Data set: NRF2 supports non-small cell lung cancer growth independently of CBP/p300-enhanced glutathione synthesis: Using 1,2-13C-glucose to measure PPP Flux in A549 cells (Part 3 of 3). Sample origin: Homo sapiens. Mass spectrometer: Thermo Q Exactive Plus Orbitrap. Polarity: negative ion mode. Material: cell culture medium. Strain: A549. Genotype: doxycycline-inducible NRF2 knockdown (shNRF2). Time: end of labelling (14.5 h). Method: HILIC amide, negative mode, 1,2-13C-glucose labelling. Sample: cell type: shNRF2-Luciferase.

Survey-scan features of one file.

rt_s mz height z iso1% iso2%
68 378.250 9.9e4 - - -
68 295.078 7.4e4 - - -
68 201.905 7.3e4 - - -
68 458.010 3.6e5 1 36 29
68 194.855 3.3e5 - - -
68 132.867 2.6e5 - - -
68 198.850 1.3e5 - - -
68 105.045 1.0e5 - - -
68 243.196 9.5e4 - - -
68 195.855 8.4e4 - - -
69 143.107 8.1e5 1 10 -
69 307.013 1.8e5 - - -
69 211.097 1.3e5 - - -
69 329.099 8.4e4 - - -
69 209.118 1.2e6 1 14 -
69 401.088 5.1e5 1 25 -
69 242.007 4.6e5 - - -
69 239.032 2.5e5 - - -
69 199.133 2.4e5 - - -
69 227.004 2.3e5 - - -
69 253.144 2.0e5 - - -
69 243.018 1.8e5 - - -
69 122.024 1.2e5 - - -
69 136.862 9.5e4 - - -
69 267.233 7.7e4 - - -
69 239.165 7.6e4 - - -
69 147.023 7.1e4 - - -
69 450.250 7.1e4 - - -
69 306.014 9.6e5 - - -
69 226.006 2.9e5 - - -
69 169.833 2.5e5 - - -
69 63.991 1.8e5 - - -
69 308.011 1.5e5 - - -
69 387.254 1.3e5 - - -
69 382.012 1.2e5 - - -
69 303.039 1.1e5 - - -
69 278.995 1.5e5 - - -
69 148.969 1.2e5 - - -
70 221.118 8.1e4 - - -
70 167.019 2.0e5 - - -
70 227.041 9.0e4 - - -
70 132.899 7.2e4 - - -
70 127.000 8.6e5 - - -
70 151.042 2.4e5 - - -
70 248.948 1.1e5 - - -
70 249.100 5.2e5 - - -
71 211.058 1.2e5 - - -
71 214.033 1.2e5 - - -
71 314.995 8.4e4 - - -
71 280.992 7.0e4 - - -
71 127.000 9.7e5 - - -
71 90.018 9.4e4 - - -
71 82.040 1.2e5 - - -
71 133.991 1.8e5 - - -
71 187.046 1.1e5 - - -
72 272.883 2.4e5 - - -
72 144.040 7.2e4 - - -
72 135.970 9.7e5 - - -
72 313.931 2.3e5 - - -
72 124.050 7.2e4 - - -
73 129.091 1.3e6 1 9 -
73 117.927 6.9e5 - - -
73 156.000 2.5e5 - - -
73 127.947 1.1e5 - - -
73 268.094 7.5e4 - - -
73 95.951 2.2e5 - - -
73 201.113 1.3e5 - - -
73 166.061 1.1e5 - - -
73 370.916 8.2e4 - - -
73 112.998 7.2e4 - - -
73 83.024 7.8e5 - - -
73 179.037 7.6e5 - - -
73 305.082 1.7e5 - - -
73 146.907 1.3e5 - - -
73 149.023 8.5e4 - - -
73 249.005 7.0e4 - - -
73 119.016 1.2e6 - - -
73 94.994 2.0e5 - - -
73 112.954 1.8e5 - - -
73 258.002 1.5e5 - - -
73 97.039 1.4e5 - - -
73 248.948 9.3e4 - - -
73 121.943 8.4e4 - - -
73 312.172 7.2e4 - - -
74 115.002 5.8e5 - - -
74 270.208 1.0e5 - - -
74 265.075 9.0e5 1 11 -
74 267.091 8.4e5 - - -
74 248.846 5.2e5 - - -
74 147.011 1.5e5 - - -
74 354.086 1.5e5 - - -
74 215.165 1.3e5 - - -
74 94.029 1.2e5 - - -
74 227.128 8.0e4 - - -
74 136.025 7.1e4 - - -
74 61.985 1.4e5 - - -
74 415.094 1.4e5 - - -
74 197.118 9.3e4 - - -
74 401.079 7.7e4 - - -
74 180.037 7.4e4 - - -
74 575.222 1.0e6 1 30 23
74 396.087 6.9e5 1 30 -
74 548.203 6.7e5 1 26 32
74 433.017 3.8e5 1 31 -
74 443.958 2.6e5 1 45 -
74 512.226 2.6e5 1 43 -
74 295.155 2.1e5 1 24 -
74 255.122 1.4e5 - - -
74 358.151 1.2e5 - - -
74 498.289 1.2e5 - - -
74 429.080 1.1e5 - - -
74 362.952 1.0e5 - - -
74 416.939 9.8e4 - - -
74 369.068 7.0e4 - - -
75 115.039 1.3e6 - - -
75 329.233 1.3e6 1 22 -
75 289.102 1.2e6 1 19 -
75 231.135 1.1e6 1 10 -
75 217.119 4.1e5 - - -
75 136.990 3.3e5 - - -
75 418.069 2.3e5 - - -
75 392.229 1.8e5 - - -
75 168.102 1.6e5 - - -
75 200.999 1.5e5 - - -
75 471.126 1.3e5 - - -
75 398.124 1.2e5 - - -
75 440.196 1.2e5 - - -
75 152.985 1.1e5 - - -
75 135.044 9.6e4 - - -
75 117.033 9.3e4 - - -
75 229.050 8.7e4 - - -
75 99.007 8.6e4 - - -
75 365.210 8.4e4 - - -
75 241.144 8.0e4 - - -
75 125.899 6.9e4 - - -
75 101.023 8.4e5 - - -
75 88.011 8.0e5 - - -
75 305.097 3.4e5 - - -
75 185.118 3.1e5 - - -
75 211.097 2.9e5 - - -
75 89.023 2.2e5 - - -
75 101.034 2.2e5 - - -
75 148.032 2.1e5 - - -
75 123.901 2.1e5 - - -
75 208.054 2.0e5 - - -
75 507.057 1.9e5 - - -
75 371.328 1.4e5 - - -
75 195.102 1.2e5 - - -
75 114.018 1.0e5 - - -
75 201.149 1.0e5 - - -
75 384.097 9.5e4 - - -
75 348.042 9.3e4 - - -
75 185.045 9.0e4 - - -
75 261.109 8.6e4 - - -
75 194.038 8.0e4 - - -
75 225.113 7.9e4 - - -
75 103.039 7.8e4 - - -
75 341.102 7.7e4 - - -
75 619.393 7.6e4 - - -
75 167.107 7.2e4 - - -
75 115.075 1.2e6 1 6 -
75 370.108 3.9e5 1 22 -
75 383.991 3.9e5 - - -
75 249.025 2.3e5 - - -
75 425.124 2.3e5 - - -
75 159.065 2.0e5 - - -
75 255.114 1.8e5 - - -
75 302.055 1.6e5 - - -
75 356.972 1.5e5 - - -
75 187.133 1.5e5 - - -
75 274.048 1.5e5 - - -
75 127.075 1.2e5 - - -
75 327.087 9.8e4 - - -
75 556.397 9.7e4 - - -
75 302.985 9.6e4 - - -
75 183.102 9.4e4 - - -
75 298.060 9.3e4 - - -
75 223.097 8.9e4 - - -
75 360.312 8.9e4 - - -
75 361.151 7.9e4 - - -
75 330.032 8.1e5 1 13 8
75 303.013 3.6e5 - - -
75 187.060 1.8e5 - - -
75 327.057 1.5e5 - - -
75 159.102 1.4e5 - - -
75 305.172 1.4e5 - - -
75 229.134 1.2e5 - - -
75 343.089 7.5e4 - - -
75 96.968 7.3e4 - - -
76 101.060 7.4e5 1 10 -
76 305.010 1.2e5 - - -
76 549.104 1.2e5 - - -
76 201.025 2.3e5 - - -
76 129.091 5.2e5 - - -
76 202.987 4.8e5 - - -
76 121.029 4.5e5 - - -
76 196.011 1.2e5 - - -
76 153.030 1.2e5 - - -
76 232.925 2.7e5 - - -
76 188.971 9.9e4 - - -
76 220.995 7.9e4 - - -
77 154.946 2.0e5 - - -
77 173.957 1.1e5 - - -
77 209.934 1.1e5 - - -
77 292.946 8.0e4 - - -
77 129.018 6.8e5 - - -
77 278.000 1.8e5 - - -
77 232.979 1.5e5 - - -
77 89.042 1.2e5 - - -
77 256.961 9.9e4 - - -
77 237.950 8.2e4 - - -
77 156.944 7.0e4 - - -
77 172.957 9.8e5 - - -
77 134.035 5.5e5 - - -
77 131.025 2.3e5 - - -
77 218.006 1.9e5 - - -
77 85.028 1.9e5 - - -
77 213.055 1.8e5 - - -
77 132.028 1.7e5 - - -
77 314.930 1.2e5 - - -
77 200.023 7.0e4 - - -
78 133.032 1.2e5 - - -
78 135.044 8.0e4 - - -
78 87.007 4.6e5 - - -
78 125.899 7.5e4 - - -
78 235.953 1.0e6 - - -
78 249.100 4.5e5 - - -
78 313.931 3.0e5 - - -
78 196.994 2.6e5 - - -
78 173.003 1.7e5 - - -
78 273.883 9.0e4 - - -
78 82.029 2.0e5 - - -
78 328.071 1.2e5 - - -
78 142.040 1.0e5 - - -
79 130.991 8.4e5 - - -
79 116.971 1.2e5 - - -
79 136.025 8.7e4 - - -
79 286.912 1.9e5 - - -
79 288.909 7.8e4 - - -
79 227.128 7.4e4 - - -
79 88.011 1.7e5 - - -
79 61.019 1.7e5 - - -
79 145.050 1.9e5 - - -
79 175.000 7.2e4 - - -
79 299.006 7.0e4 - - -
80 78.918 1.0e6 - - -
80 80.916 8.8e5 - - -
80 157.050 1.3e5 - - -
80 174.954 7.7e4 - - -
80 248.844 4.5e5 - - -
80 122.032 1.2e5 - - -
80 248.998 1.1e5 - - -
81 249.105 1.2e5 - - -
81 169.849 8.3e4 - - -
81 254.882 4.2e5 - - -
81 348.960 1.3e5 - - -
81 95.979 9.6e4 - - -
81 135.970 1.1e6 - - -
81 266.741 1.8e5 - - -
81 346.963 9.6e4 - - -
82 165.894 4.4e5 - - -
82 211.827 2.1e5 - - -
82 392.820 8.1e4 - - -
82 255.735 7.0e4 - - -
82 179.037 7.9e5 - - -
82 163.896 4.6e5 - - -
82 178.843 1.6e5 - - -
82 180.841 1.5e5 - - -
82 257.733 1.5e5 - - -
82 178.815 1.3e5 - - -
82 252.884 4.3e5 - - -
82 259.731 1.1e5 - - -
82 330.862 1.0e5 - - -
82 167.851 8.9e4 - - -
82 142.916 7.3e4 - - -
82 213.825 3.3e5 - - -
82 223.019 1.4e5 - - -
82 122.024 1.0e5 - - -
82 339.200 1.0e5 - - -
82 215.781 9.6e4 - - -
82 310.902 7.2e4 - - -
83 229.039 7.5e4 - - -
83 176.817 6.9e4 - - -
83 332.859 8.4e4 - - -
83 187.060 8.3e4 - - -
83 301.889 7.5e4 - - -
83 264.742 7.3e4 - - -
83 436.796 3.1e5 - - -
83 211.786 1.1e5 - - -
83 249.099 5.5e5 - - -
83 215.824 2.3e5 - - -
83 112.014 1.2e5 - - -
83 248.948 9.8e4 - - -
84 268.740 1.3e5 - - -
84 303.887 8.0e4 - - -
84 398.034 7.9e4 - - -
84 127.000 9.7e5 - - -
84 62.243 3.0e5 - - -
84 213.783 1.4e5 - - -
84 434.797 2.0e5 - - -
84 305.023 7.6e4 - - -
84 105.018 7.1e4 - - -
84 179.037 7.3e5 - - -
85 438.794 1.5e5 - - -
85 171.831 8.0e4 - - -
85 208.072 7.5e4 - - -
85 132.922 1.5e5 - - -
85 157.086 2.5e5 - - -
85 192.911 1.0e5 - - -
85 248.944 7.5e4 - - -
85 95.024 2.0e5 - - -
85 168.998 1.2e5 - - -
85 138.030 7.6e4 - - -
86 135.970 1.0e6 - - -
86 146.907 1.5e5 - - -
86 119.016 1.0e6 - - -
86 227.092 1.0e5 - - -
87 156.000 2.8e5 - - -
87 293.176 1.2e5 - - -
87 145.086 9.5e4 - - -
87 337.906 5.7e5 - - -
87 281.983 9.4e4 - - -
88 100.003 2.4e5 - - -
88 92.024 1.6e5 - - -
88 120.015 9.5e4 - - -
88 119.016 1.1e6 - - -
88 72.992 4.0e5 - - -
88 60.031 1.4e5 - - -
88 228.160 1.1e5 - - -
88 135.044 7.9e4 - - -
89 127.000 9.5e5 - - -
89 249.100 5.3e5 - - -
89 351.221 1.1e5 - - -
89 116.971 9.0e4 - - -
89 229.020 9.1e4 - - -
89 248.944 7.5e4 - - -
90 190.883 1.4e5 - - -
90 148.969 1.1e5 - - -
90 248.922 8.1e4 - - -
90 349.251 6.4e5 1 24 -
90 179.037 8.1e5 - - -
90 282.252 7.0e4 - - -
91 155.070 3.4e5 - - -
91 117.927 6.3e5 - - -
91 168.998 3.1e5 - - -
91 95.024 1.9e5 - - -
91 248.926 9.8e4 - - -
91 248.940 7.8e4 - - -
91 249.017 7.0e4 - - -
91 135.970 1.1e6 - - -
92 136.990 1.8e5 - - -
92 111.080 1.2e5 - - -
92 99.924 9.3e4 - - -
92 125.899 7.1e4 - - -
92 116.971 8.9e4 - - -
92 229.050 7.4e4 - - -
92 249.104 3.2e5 - - -
92 265.148 9.6e4 - - -
93 371.255 2.2e5 1 31 -
93 193.035 9.0e4 - - -
93 95.979 8.7e4 - - -
93 137.023 8.4e4 - - -
93 248.998 1.0e5 - - -
93 248.944 9.6e4 - - -
93 207.050 3.2e5 - - -
93 168.998 2.0e5 - - -
94 173.117 1.3e5 - - -
94 110.035 1.2e5 - - -
94 135.970 1.1e6 - - -
94 183.006 3.6e5 - - -
94 210.025 1.8e5 - - -
94 185.003 1.4e5 - - -
94 240.028 8.1e4 - - -
94 248.986 7.6e5 - - -
94 147.029 2.8e5 1 19 -
94 176.038 1.4e5 - - -
94 248.994 1.6e5 - - -
94 116.971 8.3e4 - - -
95 129.018 1.6e5 - - -
95 89.014 8.6e4 - - -
96 116.971 9.6e4 - - -
96 109.040 4.2e5 - - -
96 122.024 7.7e4 - - -
97 75.007 4.0e5 - - -
97 267.047 1.9e5 - - -
97 127.000 9.5e5 - - -
97 177.040 2.3e5 - - -
97 117.018 1.8e5 - - -
97 240.036 1.7e5 - - -
97 248.948 8.8e4 - - -
97 89.014 6.8e5 - - -
98 249.096 2.6e5 - - -
98 209.045 2.5e5 - - -
98 61.971 1.5e5 - - -
98 175.107 1.4e5 - - -
98 111.019 1.8e5 - - -
98 114.027 1.3e6 - - -
98 89.014 1.0e6 - - -
98 248.847 5.3e5 - - -
98 434.251 1.3e5 - - -
